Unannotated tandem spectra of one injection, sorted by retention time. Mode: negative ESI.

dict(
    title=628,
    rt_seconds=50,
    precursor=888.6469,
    peak_mz=np.array([888.6362, 129.0560, 716.5270, 799.5370, 744.5425, 799.6046, 157.1257, 800.5624, 142.9625, 717.5241, 799.6443, 146.9635, 253.2122, 281.2466, 716.5872, 717.4978, 745.5513, 799.4854, 800.4670, 829.5851, 829.6135]),
    intensity=np.array([100, 91, 48, 28, 25, 20, 15, 15, 10, 10, 10, 5, 5, 5, 5, 5, 5, 5, 5, 5, 5])
)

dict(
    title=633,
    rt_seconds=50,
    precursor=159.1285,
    peak_mz=np.array([116.9312, 79.9564, 130.0701, 84.9355, 99.9236, 129.0529, 59.0097, 123.8984, 128.0539, 131.0688, 84.9433, 94.9803]),
    intensity=np.array([100, 48, 48, 36, 36, 36, 24, 24, 24, 24, 12, 12])
)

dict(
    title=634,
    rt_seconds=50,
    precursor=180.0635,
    peak_mz=np.array([79.9576]),
    intensity=np.array([100])
)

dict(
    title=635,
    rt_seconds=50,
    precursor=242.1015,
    peak_mz=np.array([79.9589, 61.9888, 158.1259, 42.0018, 68.9956, 148.0403, 199.0721, 225.1478]),
    intensity=np.array([100, 98, 27, 18, 9, 9, 9, 9])
)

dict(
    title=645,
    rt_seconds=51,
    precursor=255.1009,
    peak_mz=np.array([157.1202, 59.0118, 235.2070, 237.2154, 96.9596, 183.9980, 237.2241]),
    intensity=np.array([100, 24, 24, 24, 12, 12, 12])
)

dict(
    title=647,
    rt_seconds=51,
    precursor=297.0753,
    peak_mz=np.array([129.0591, 255.2351, 59.0129, 61.9866, 144.9535, 183.0139, 61.9921, 79.9526, 93.0280, 97.0634, 132.0437, 215.1616, 253.0421, 277.1681, 279.2117, 279.2305]),
    intensity=np.array([100, 75, 50, 50, 50, 50, 25, 25, 25, 25, 25, 25, 25, 25, 25, 25])
)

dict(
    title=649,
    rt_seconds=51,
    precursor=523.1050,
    peak_mz=np.array([371.0540, 375.2448, 375.0108, 221.1469, 236.0957, 353.0431, 372.0534]),
    intensity=np.array([100, 100, 50, 25, 25, 25, 25])
)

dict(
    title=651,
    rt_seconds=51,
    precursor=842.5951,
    peak_mz=np.array([773.5479, 768.5420, 281.2440, 773.5870, 305.2506, 328.2364, 769.5473, 774.5291, 774.5682, 792.5627, 82.9541, 279.2234, 282.2440, 283.2435, 327.2265, 463.2936, 700.5334, 716.5377, 769.5278, 773.6104, 774.4744, 792.4995, 793.5757, 806.4326]),
    intensity=np.array([100, 67, 29, 23, 17, 12, 12, 12, 12, 12, 6, 6, 6, 6, 6, 6, 6, 6, 6, 6, 6, 6, 6, 6])
)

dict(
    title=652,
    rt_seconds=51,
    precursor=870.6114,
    peak_mz=np.array([768.5342, 773.5440, 796.6068, 768.5576, 796.5750, 870.6240, 281.2417, 327.2366, 773.4775, 773.5831, 842.4960, 61.9866, 110.8968, 283.2387, 305.2408, 769.5824, 774.5018, 774.5643, 796.6306, 796.6385, 797.5747, 842.5164, 842.5654]),
    intensity=np.array([100, 79, 60, 48, 36, 36, 24, 24, 24, 24, 24, 12, 12, 12, 12, 12, 12, 12, 12, 12, 12, 12, 12])
)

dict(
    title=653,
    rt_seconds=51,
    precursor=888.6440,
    peak_mz=np.array([129.0559, 888.6438, 716.5302, 744.5266, 744.5534, 796.5790, 870.5826, 142.9607, 281.2464, 717.5272, 796.5552, 796.6266]),
    intensity=np.array([100, 50, 27, 10, 8, 8, 8, 5, 5, 5, 5, 5])
)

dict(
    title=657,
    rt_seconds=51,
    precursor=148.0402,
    peak_mz=np.array([131.0349, 92.0493, 102.0287, 118.0277, 61.9899, 62.9840, 120.0498, 148.0368, 41.9981, 75.0192, 93.0361, 130.0283]),
    intensity=np.array([100, 75, 75, 75, 50, 50, 50, 50, 25, 25, 25, 25])
)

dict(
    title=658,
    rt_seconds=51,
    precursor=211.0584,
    peak_mz=np.array([68.9956, 129.0575, 59.0097, 59.0194, 123.0131, 125.0490, 135.0101, 152.9824]),
    intensity=np.array([100, 75, 50, 25, 25, 25, 25, 25])
)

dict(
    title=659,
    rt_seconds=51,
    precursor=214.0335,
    peak_mz=np.array([61.9866, 134.0046]),
    intensity=np.array([100, 6])
)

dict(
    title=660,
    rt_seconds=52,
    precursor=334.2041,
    peak_mz=np.array([334.2050, 61.9910, 59.0140, 68.9932, 79.9551, 94.9254, 96.9568, 103.9724, 112.9856, 124.0062, 129.0511, 139.0001, 157.1255, 181.0328, 188.1110]),
    intensity=np.array([100, 36, 9, 9, 9, 9, 9, 9, 9, 9, 9, 9, 9, 9, 9])
)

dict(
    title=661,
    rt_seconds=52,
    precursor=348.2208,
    peak_mz=np.array([61.9877, 59.0161, 129.0575, 144.9518, 263.0500, 41.9972, 79.9538, 116.0712, 132.0453, 146.9668, 150.0301, 159.0459, 165.0468, 168.0970, 180.0303, 196.0128, 263.0181, 334.1921]),
    intensity=np.array([100, 40, 40, 40, 40, 20, 20, 20, 20, 20, 20, 20, 20, 20, 20, 20, 20, 20])
)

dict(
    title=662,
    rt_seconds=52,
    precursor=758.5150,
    peak_mz=np.array([281.2440, 685.5228, 698.5452, 269.2576, 255.2306, 267.2324, 295.2586, 494.3191, 685.5633, 741.5007, 143.0347, 268.2234, 327.2239, 536.5048, 698.5006, 698.5934, 699.5074]),
    intensity=np.array([100, 43, 35, 26, 17, 17, 17, 17, 17, 17, 9, 9, 9, 9, 9, 9, 9])
)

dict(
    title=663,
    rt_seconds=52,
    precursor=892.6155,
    peak_mz=np.array([818.5644, 758.5866, 758.5324, 819.5778, 281.2511, 685.5154, 685.5339, 759.5002, 759.5389, 129.0527, 146.9617, 269.2461, 536.4788, 698.5266, 758.4434, 758.4821, 759.4615, 759.5893]),
    intensity=np.array([100, 79, 49, 29, 19, 19, 19, 19, 19, 10, 10, 10, 10, 10, 10, 10, 10, 10])
)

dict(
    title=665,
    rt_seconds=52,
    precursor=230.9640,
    peak_mz=np.array([151.0094, 94.9803, 171.1387, 94.9885, 96.9583, 61.9866, 79.9577, 80.9685, 59.0140, 143.1054, 171.1075]),
    intensity=np.array([100, 54, 54, 43, 32, 21, 21, 21, 11, 11, 11])
)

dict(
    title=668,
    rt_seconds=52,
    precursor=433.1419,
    peak_mz=np.array([415.3127, 129.0545, 309.1694, 59.0119, 281.1053, 309.2781, 146.9653, 153.0521, 209.1205, 265.2541, 371.3359, 59.0194, 61.9855, 112.9857, 119.9453, 157.1204, 167.0078, 171.0468, 172.0369, 209.1042, 209.1469, 232.9800, 253.2168, 305.2289, 317.2737, 373.0573, 374.2497, 375.0221]),
    intensity=np.array([100, 54, 23, 18, 18, 18, 12, 12, 12, 12, 12, 6, 6, 6, 6, 6, 6, 6, 6, 6, 6, 6, 6, 6, 6, 6, 6, 6])
)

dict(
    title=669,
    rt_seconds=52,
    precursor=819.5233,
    peak_mz=np.array([745.5515, 819.5265, 281.2514, 744.5504, 61.9899, 327.2345, 282.2444, 282.2585, 746.5801]),
    intensity=np.array([100, 63, 13, 11, 10, 6, 6, 3, 3])
)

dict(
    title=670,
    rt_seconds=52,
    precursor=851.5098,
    peak_mz=np.array([745.5515, 819.5063, 777.5637, 819.5868, 281.2444, 744.5466, 61.9866, 746.5455, 777.5323, 820.4962, 820.5324, 327.2319, 746.5685, 801.5648, 119.9437, 255.2309, 328.2367, 769.5482, 778.5671, 778.5867, 819.4460]),
    intensity=np.array([100, 53, 25, 14, 11, 10, 8, 8, 8, 8, 8, 6, 6, 6, 4, 4, 4, 4, 4, 4, 4])
)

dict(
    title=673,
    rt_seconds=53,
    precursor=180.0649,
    peak_mz=np.array([79.9577, 92.0508]),
    intensity=np.array([100, 4])
)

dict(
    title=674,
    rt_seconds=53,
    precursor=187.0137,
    peak_mz=np.array([79.9602, 115.0201, 42.9975, 92.0467, 107.0366, 107.0525]),
    intensity=np.array([100, 40, 20, 20, 20, 20])
)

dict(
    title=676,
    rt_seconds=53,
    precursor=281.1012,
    peak_mz=np.array([129.0529, 151.0353, 153.0538, 61.9866, 79.9577, 96.9611, 196.0091]),
    intensity=np.array([100, 8, 8, 5, 5, 5, 5])
)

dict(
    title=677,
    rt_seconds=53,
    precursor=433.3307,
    peak_mz=np.array([129.0577, 415.3127, 281.2491, 374.2361, 78.9594, 130.0621, 157.1204, 167.0205, 169.0459, 281.0912, 415.2898]),
    intensity=np.array([100, 65, 62, 20, 10, 10, 10, 10, 10, 10, 10])
)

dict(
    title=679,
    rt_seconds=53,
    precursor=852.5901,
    peak_mz=np.array([773.5292, 281.2467, 778.5592, 774.5378, 778.5749, 778.5945, 417.2364, 771.0926, 852.5887, 773.4550, 61.9855, 282.2491, 327.2243, 328.2266, 417.2192, 700.5417, 773.6152, 774.4948, 802.5477, 802.5756]),
    intensity=np.array([100, 28, 19, 15, 15, 11, 8, 8, 8, 7, 4, 4, 4, 4, 4, 4, 4, 4, 4, 4])
)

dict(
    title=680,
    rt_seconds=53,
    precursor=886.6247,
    peak_mz=np.array([129.0529, 886.6144, 773.5331, 742.5657, 742.5389, 141.0186, 742.5082, 852.5518, 699.5008, 778.5317, 778.5631, 778.5984, 802.5756, 852.5150, 852.6052, 141.0086, 180.0456, 211.0574, 671.4581, 714.5164, 714.5464, 716.4896, 716.5310, 728.5607, 742.4661, 744.5620, 773.4667, 773.5996]),
    intensity=np.array([100, 83, 39, 20, 16, 12, 12, 12, 8, 8, 8, 8, 8, 8, 8, 4, 4, 4, 4, 4, 4, 4, 4, 4, 4, 4, 4, 4])
)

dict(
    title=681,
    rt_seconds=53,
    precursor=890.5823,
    peak_mz=np.array([129.0545, 816.5685, 742.5274, 886.5977, 746.5647, 130.0557, 131.0591, 156.9848, 718.4995, 718.5334, 817.5446, 142.9542, 187.0220, 717.5168, 773.5214, 776.5335, 802.5597, 813.9487, 817.5968, 840.5731, 886.5350, 887.5896]),
    intensity=np.array([100, 63, 41, 41, 31, 20, 20, 20, 20, 20, 20, 10, 10, 10, 10, 10, 10, 10, 10, 10, 10, 10])
)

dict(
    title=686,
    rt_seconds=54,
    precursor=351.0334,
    peak_mz=np.array([255.2398, 271.2282, 287.0710, 61.9866, 79.9551, 96.9625, 59.0173, 80.9660, 129.0560, 142.9608, 171.1441, 220.1453, 236.0959, 253.2189]),
    intensity=np.array([100, 100, 100, 67, 67, 67, 33, 33, 33, 33, 33, 33, 33, 33])
)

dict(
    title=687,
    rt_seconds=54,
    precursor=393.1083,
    peak_mz=np.array([241.0748, 351.0318, 59.0162, 129.0529, 255.2286, 351.2161, 375.0247, 59.0097, 60.9719, 61.9866, 96.9556, 198.0643, 217.1036, 231.0665, 249.0749, 255.2398, 311.1638, 311.2828, 313.2369, 333.2503]),
    intensity=np.array([100, 100, 50, 50, 50, 50, 50, 25, 25, 25, 25, 25, 25, 25, 25, 25, 25, 25, 25, 25])
)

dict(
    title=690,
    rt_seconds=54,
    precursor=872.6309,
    peak_mz=np.array([798.5797, 798.6035, 129.0592, 872.6409, 141.0136, 798.6234, 112.9872, 112.0154, 518.6196, 728.5074, 728.5719, 744.5770, 764.4968, 764.5201, 764.5395, 838.5005, 838.5290]),
    intensity=np.array([100, 78, 54, 54, 40, 40, 27, 13, 13, 13, 13, 13, 13, 13, 13, 13, 13])
)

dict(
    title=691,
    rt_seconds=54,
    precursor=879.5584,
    peak_mz=np.array([61.9866, 872.6243, 879.5616, 798.6075, 805.5995, 805.6155, 872.5745, 119.9422, 872.5413, 92.9305, 118.9654, 129.0529, 146.9652, 148.0369, 177.9044, 716.5007, 728.5453, 764.5201, 795.5767, 872.6700, 873.6166]),
    intensity=np.array([100, 100, 100, 75, 75, 75, 75, 50, 50, 25, 25, 25, 25, 25, 25, 25, 25, 25, 25, 25, 25])
)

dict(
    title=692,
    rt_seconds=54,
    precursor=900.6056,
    peak_mz=np.array([141.0136, 900.5930, 129.0592, 59.0140, 142.9575, 728.5453, 742.5272, 756.5452, 826.5687, 879.5574, 211.0634, 716.5195, 727.5179, 744.5310, 804.5590, 805.5238, 819.5986, 826.5929, 826.6333, 879.5032, 879.6116, 880.5162]),
    intensity=np.array([100, 97, 71, 29, 29, 29, 29, 29, 29, 29, 14, 14, 14, 14, 14, 14, 14, 14, 14, 14, 14, 14])
)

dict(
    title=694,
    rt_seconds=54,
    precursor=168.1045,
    peak_mz=np.array([82.9529, 61.9844, 61.9899, 82.9593, 132.8621]),
    intensity=np.array([100, 33, 33, 33, 33])
)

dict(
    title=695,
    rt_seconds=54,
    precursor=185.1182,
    peak_mz=np.array([79.9576, 61.9844, 82.9491, 121.0666]),
    intensity=np.array([100, 33, 33, 33])
)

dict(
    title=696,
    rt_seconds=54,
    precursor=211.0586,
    peak_mz=np.array([59.0151, 129.0560, 68.9991, 83.0131, 107.0089]),
    intensity=np.array([100, 75, 50, 50, 25])
)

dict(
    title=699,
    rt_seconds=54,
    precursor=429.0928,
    peak_mz=np.array([429.0986, 371.0543, 220.1432, 224.9960, 59.0119, 61.9855, 129.0592, 375.0274, 375.2560, 100.9332, 156.9918, 196.9979, 199.9971, 200.0090, 236.1046, 255.2286, 271.0685, 277.0771, 283.2532, 294.0312, 355.0501, 372.0564, 401.0985, 411.2705]),
    intensity=np.array([100, 49, 19, 19, 13, 13, 13, 13, 13, 6, 6, 6, 6, 6, 6, 6, 6, 6, 6, 6, 6, 6, 6, 6])
)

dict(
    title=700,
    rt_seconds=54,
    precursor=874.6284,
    peak_mz=np.array([129.0592, 716.5045, 800.5624, 142.9575, 730.5493, 797.6588, 800.6100, 61.9844, 61.9921, 89.0199, 112.9827, 115.0366, 116.9267, 143.0650, 281.2513, 371.0651, 429.0782, 429.1132, 429.2762, 429.3024, 702.5513, 716.5270, 722.4784, 730.5873, 744.5656, 770.5189, 773.5173, 800.5862]),
    intensity=np.array([100, 45, 45, 34, 22, 22, 22, 11, 11, 11, 11, 11, 11, 11, 11, 11, 11, 11, 11, 11, 11, 11, 11, 11, 11, 11, 11, 11])
)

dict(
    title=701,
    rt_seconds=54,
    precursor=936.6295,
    peak_mz=np.array([936.6290, 874.6469, 129.0560, 800.5584, 119.9514, 702.5513, 792.5634, 874.5264, 874.6594, 146.9550, 180.0305, 702.4730, 730.5645, 744.5502, 773.5173, 800.5107, 874.4766, 874.6926, 875.5822, 875.6196]),
    intensity=np.array([100, 80, 60, 60, 40, 40, 40, 40, 40, 20, 20, 20, 20, 20, 20, 20, 20, 20, 20, 20])
)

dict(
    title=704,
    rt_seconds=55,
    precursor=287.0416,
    peak_mz=np.array([156.9795, 158.9983, 171.0946, 59.0119, 111.0228, 116.9252, 117.0361, 122.0488, 129.0529, 149.0268, 154.0689]),
    intensity=np.array([100, 67, 67, 33, 33, 33, 33, 33, 33, 33, 33])
)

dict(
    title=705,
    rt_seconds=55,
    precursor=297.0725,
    peak_mz=np.array([129.0577, 61.9877, 79.9539, 132.0519, 156.9919, 157.0852, 183.0122, 219.0417]),
    intensity=np.array([100, 60, 20, 20, 20, 20, 20, 20])
)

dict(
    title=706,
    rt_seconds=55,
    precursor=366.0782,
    peak_mz=np.array([61.9910, 283.2674, 129.0529, 284.2639, 297.2421, 96.9639, 142.0567, 146.9619, 169.0971]),
    intensity=np.array([100, 100, 67, 67, 67, 33, 33, 33, 33])
)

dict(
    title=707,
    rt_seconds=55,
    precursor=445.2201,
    peak_mz=np.array([236.1068, 220.1495, 221.1493, 129.0577, 59.0130, 275.1719, 281.2443, 284.2616, 371.0571, 71.0178, 236.0809, 241.0857, 281.0912, 283.2556, 293.1693]),
    intensity=np.array([100, 40, 40, 30, 20, 20, 20, 20, 20, 10, 10, 10, 10, 10, 10])
)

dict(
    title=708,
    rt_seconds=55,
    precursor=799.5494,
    peak_mz=np.array([799.5570, 307.2625, 129.0609, 221.1555, 236.1003, 275.1555, 281.2514, 293.1741, 714.4938, 726.5368]),
    intensity=np.array([100, 31, 21, 21, 10, 10, 10, 10, 10, 10])
)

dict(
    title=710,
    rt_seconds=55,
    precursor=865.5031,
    peak_mz=np.array([865.4956, 799.5491, 791.5552, 799.5054, 791.5236, 791.5829, 799.5212, 838.5617, 61.9922, 327.2243, 328.2316, 747.5094, 764.5319, 792.5043, 800.5308, 800.5626, 839.5549]),
    intensity=np.array([100, 29, 22, 22, 15, 15, 15, 15, 7, 7, 7, 7, 7, 7, 7, 7, 7])
)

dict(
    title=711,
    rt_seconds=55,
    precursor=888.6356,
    peak_mz=np.array([129.0545, 888.6364, 744.5695, 716.5272, 865.4832, 744.5120, 745.5552, 865.5411]),
    intensity=np.array([100, 82, 21, 9, 9, 3, 3, 3])
)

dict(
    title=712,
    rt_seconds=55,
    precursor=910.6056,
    peak_mz=np.array([888.6196, 129.0545, 744.5427, 716.5121, 889.6210, 744.5657, 888.5652, 865.5535, 130.0573, 141.0120, 146.9653, 180.0267, 502.5197, 581.6987, 744.4967, 885.8029]),
    intensity=np.array([100, 53, 20, 16, 16, 12, 12, 8, 4, 4, 4, 4, 4, 4, 4, 4])
)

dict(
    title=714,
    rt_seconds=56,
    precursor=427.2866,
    peak_mz=np.array([211.1084, 227.1023, 383.2986, 393.3135, 59.0140, 169.0130, 227.0854, 345.0577, 349.3044, 353.0329, 392.0048]),
    intensity=np.array([100, 67, 67, 67, 33, 33, 33, 33, 33, 33, 33])
)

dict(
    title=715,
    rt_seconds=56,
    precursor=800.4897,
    peak_mz=np.array([726.5444, 800.4910, 307.2674, 750.5282, 281.2490, 327.2243, 750.5513, 253.2212, 279.2285, 282.2396, 308.2460, 355.2567, 490.3320, 726.4838, 743.5462, 744.5580]),
    intensity=np.array([100, 79, 60, 60, 40, 40, 40, 20, 20, 20, 20, 20, 20, 20, 20, 20])
)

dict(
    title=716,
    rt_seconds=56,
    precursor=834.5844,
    peak_mz=np.array([800.5466, 129.0577, 760.5470, 834.5829, 61.9888, 690.5177, 726.5368, 760.5703, 800.5904, 690.4992, 726.5557, 744.5312, 747.4787, 747.5094, 760.5198, 800.5029, 75.0096, 131.0559, 255.2264, 282.2420, 327.2268, 419.2450, 490.3226, 689.5432, 718.4731, 749.5084, 760.5935, 774.5378]),
    intensity=np.array([100, 71, 71, 71, 43, 43, 43, 43, 43, 29, 29, 29, 29, 29, 29, 29, 14, 14, 14, 14, 14, 14, 14, 14, 14, 14, 14, 14])
)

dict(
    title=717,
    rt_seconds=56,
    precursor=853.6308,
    peak_mz=np.array([779.5475, 61.9877, 779.6024, 760.5780, 771.5530, 780.5797, 803.5750, 834.5302, 834.5585, 771.5296, 772.5017, 778.5591, 780.5403, 780.6032, 834.4977, 834.5829, 834.6154, 835.5452, 835.5940, 853.6353, 121.9449, 151.0422, 180.0305, 255.2286, 281.2514, 303.2216, 327.2192, 701.4978]),
    intensity=np.array([100, 73, 67, 32, 32, 32, 32, 32, 32, 21, 21, 21, 21, 21, 21, 21, 21, 21, 21, 21, 11, 11, 11, 11, 11, 11, 11, 11])
)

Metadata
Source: Homo sapiens
Acquired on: ABI Sciex 6600 TripleTOF
Material: Cultured cells
Genotype: wild type
Strain: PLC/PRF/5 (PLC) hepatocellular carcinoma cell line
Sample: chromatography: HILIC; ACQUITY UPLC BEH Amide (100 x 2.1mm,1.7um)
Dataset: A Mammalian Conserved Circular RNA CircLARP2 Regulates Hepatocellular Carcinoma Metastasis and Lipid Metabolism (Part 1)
